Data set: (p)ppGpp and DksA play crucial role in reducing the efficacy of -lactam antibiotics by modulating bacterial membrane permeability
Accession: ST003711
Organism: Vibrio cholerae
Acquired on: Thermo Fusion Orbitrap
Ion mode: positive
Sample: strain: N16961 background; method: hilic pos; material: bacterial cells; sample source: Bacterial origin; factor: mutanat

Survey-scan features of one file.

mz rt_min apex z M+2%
85.0762 5.88 1.4e4 - -
199.1917 5.88 1.1e4 - -
419.2139 5.88 1.0e4 - -
248.1241 5.88 9.1e3 - -
360.7902 5.88 6.5e3 - -
112.1122 5.88 5.6e3 - -
139.0979 5.91 7.1e4 - -
259.0925 5.91 5.6e4 - -
198.0041 5.91 4.1e4 - -
153.9790 5.91 4.0e4 - -
335.0043 5.91 3.2e4 - -
348.1766 5.91 2.3e4 - -
373.2083 5.91 1.3e4 - -
191.1026 5.91 1.2e4 - -
405.1981 5.91 1.1e4 - -
129.1387 5.91 1.0e4 - -
248.1857 5.91 9.0e3 - -
169.0374 5.91 8.6e3 - -
96.9278 5.91 8.3e3 - -
300.2017 5.91 7.7e3 - -
460.2402 5.91 7.5e3 - -
344.0912 5.94 5.3e4 - -
318.1660 5.94 3.4e4 - -
215.0114 5.94 3.0e4 - -
810.1329 5.94 2.7e4 - -
824.1203 5.94 2.6e4 - -
198.0014 5.94 1.4e4 - -
299.1004 5.94 1.3e4 - -
389.2032 5.94 1.2e4 - -
348.1039 5.94 1.2e4 - -
218.1135 5.94 1.0e4 - -
199.1693 5.94 9.3e3 - -
337.0564 5.94 7.7e3 - -
248.8965 5.97 7.0e4 - -
355.0115 5.97 6.8e4 - -
194.9666 5.97 5.0e4 - -
357.0084 5.97 3.9e4 - -
359.0072 5.97 2.2e4 - -
392.9675 5.97 2.2e4 - -
117.1023 5.97 2.1e4 - -
286.9251 5.97 1.5e4 - -
334.1610 5.97 1.3e4 - -
390.9881 5.97 1.2e4 - -
290.8814 5.97 9.9e3 - -
78.9558 5.97 8.7e3 - -
222.1125 5.97 8.1e3 - -
721.5067 5.97 6.1e3 - -
306.3004 5.97 5.8e3 - -
257.2476 5.97 5.6e3 - -
195.0055 6.00 4.0e4 - -
470.0474 6.00 3.6e4 - -
220.0816 6.00 2.8e4 - -
192.1594 6.00 1.3e4 - -
358.1973 6.00 1.3e4 - -
275.1253 6.00 1.1e4 - -
626.9436 6.00 1.1e4 - -
215.1391 6.00 1.0e4 - -
250.0922 6.00 1.0e4 - -
396.9794 6.00 7.4e3 - -
586.9329 6.00 6.2e3 - -
635.9910 6.03 6.6e4 - -
582.0611 6.03 4.9e4 - -
189.1234 6.03 4.0e4 - -
380.1123 6.03 3.3e4 - -
620.0168 6.03 3.0e4 - -
206.1023 6.03 1.8e4 - -
673.9467 6.03 1.3e4 - -
757.2655 6.06 8.2e4 1 -
386.9888 6.06 7.4e4 - -
275.1350 6.06 5.7e4 - -
923.4612 6.06 4.4e4 2 -
525.1828 6.06 4.4e4 - -
359.2654 6.06 4.1e4 - -
313.0909 6.06 3.9e4 - -
927.7105 6.06 3.4e4 - -
563.1386 6.06 2.8e4 - -
138.0551 6.06 2.8e4 - -
923.2115 6.06 2.6e4 2 -
258.1449 6.06 1.7e4 - -
227.1027 6.06 1.4e4 - -
134.0812 6.06 1.2e4 - -
648.2724 6.09 7.7e4 - -
371.0254 6.09 7.6e4 - -
662.9138 6.09 6.6e4 2 -
148.5401 6.09 6.4e4 - -
327.1066 6.09 6.1e4 - -
457.1119 6.09 5.9e4 1 -
375.1147 6.09 5.4e4 - -
243.0063 6.09 5.4e4 - -
686.2282 6.09 5.2e4 - -
146.0811 6.09 5.1e4 - -
132.0769 6.09 4.8e4 - -
333.0606 6.09 4.7e4 - -
290.1346 6.09 4.1e4 - -
344.1818 6.09 4.0e4 - -
225.9703 6.09 3.7e4 - -
376.1018 6.09 3.7e4 - -
213.0982 6.09 3.1e4 - -
262.0009 6.09 3.0e4 - -
85.0286 6.09 3.0e4 - -
315.1088 6.09 2.5e4 - -
227.0339 6.09 2.5e4 - -
314.1460 6.09 2.2e4 - -
289.1507 6.09 1.8e4 - -
361.1719 6.09 1.6e4 - -
147.5826 6.09 1.4e4 - -
566.0885 6.11 8.0e4 - -
253.1295 6.11 7.4e4 - -
213.1234 6.11 7.0e4 - -
422.0360 6.11 6.5e4 - -
157.0608 6.11 6.1e4 - -
476.1875 6.11 5.9e4 - -
881.1929 6.11 5.7e4 - -
213.0272 6.11 5.7e4 - -
469.2770 6.11 4.1e4 1 -
162.1125 6.11 3.9e4 - -
384.1877 6.11 3.5e4 - -
262.1033 6.11 3.3e4 - -
74.0602 6.11 3.0e4 - -
897.2162 6.11 2.8e4 - -
304.1504 6.11 2.5e4 - -
288.1554 6.11 2.4e4 - -
316.1505 6.11 2.0e4 - -
346.1609 6.11 1.9e4 - -
420.3190 6.11 1.9e4 - -
195.1208 6.11 1.6e4 - -
206.0668 6.11 1.4e4 - -
277.1394 6.11 1.3e4 - -
109.0761 6.11 1.1e4 - -
117.0659 6.11 1.1e4 - -
154.9902 6.11 8.9e3 - -
325.1128 6.14 7.7e4 - -
472.0964 6.14 6.8e4 - -
846.3131 6.14 5.5e4 - -
343.1235 6.14 4.1e4 - -
570.9168 6.14 3.2e4 1 -
288.1666 6.14 3.2e4 - -
584.9329 6.14 3.2e4 - -
134.0448 6.14 3.0e4 - -
389.2506 6.14 3.0e4 - -
567.0624 6.14 2.8e4 - -
397.9630 6.14 2.4e4 - -
233.1132 6.14 2.1e4 - -
144.0656 6.14 2.0e4 - -
566.9224 6.14 2.0e4 - -
630.9379 6.14 1.9e4 - -
589.9117 6.14 1.5e4 - -
284.1353 6.14 1.4e4 - -
306.0754 6.14 1.1e4 - -
589.9285 6.14 9.6e3 - -
306.1296 6.17 8.3e4 - -
730.2432 6.17 6.9e4 1 -
382.1721 6.17 5.4e4 - -
428.0368 6.17 4.7e4 - -
689.1217 6.17 4.6e4 - -
129.0660 6.17 3.9e4 - -
345.2497 6.17 3.8e4 - -
737.3200 6.17 3.3e4 - -
331.0538 6.17 3.2e4 - -
349.0675 6.17 3.2e4 - -
658.0558 6.17 2.8e4 - -
556.0244 6.17 2.7e4 - -
344.0856 6.17 2.5e4 - -
259.0925 6.17 1.8e4 - -
274.1398 6.17 1.3e4 - -
315.0798 6.17 1.1e4 - -
474.2924 6.17 1.0e4 - -
285.1194 6.20 7.6e4 - -
146.0925 6.20 5.9e4 - -
246.9171 6.20 4.2e4 - -
315.0590 6.20 3.9e4 - -
132.0656 6.20 3.7e4 - -
497.0569 6.20 2.9e4 - -
76.0395 6.20 2.5e4 - -
331.0450 6.20 2.5e4 - -
362.9990 6.20 2.5e4 - -
370.0524 6.20 2.5e4 - -
716.2635 6.20 2.3e4 - -
342.0698 6.20 2.3e4 - -
558.0400 6.20 2.1e4 - -
423.9822 6.20 2.0e4 - -
666.2828 6.20 2.0e4 - -
266.0884 6.20 1.9e4 - -
210.9769 6.20 1.9e4 - -
267.9669 6.20 1.8e4 - -
378.0806 6.20 1.6e4 - -
246.1099 6.20 1.5e4 - -
400.9549 6.20 1.3e4 - -
887.1271 6.20 1.3e4 - -
284.1605 6.20 1.1e4 - -
158.0812 6.20 1.1e4 - -
208.1332 6.20 8.4e3 - -
70.0653 6.20 7.7e3 - -
270.1813 6.23 8.0e4 - -
219.0976 6.23 7.5e4 - -
340.0195 6.23 7.4e4 - -
268.9824 6.23 6.7e4 - -
204.0091 6.23 6.2e4 - -
484.1167 6.23 5.7e4 - -
137.0459 6.23 5.3e4 - -
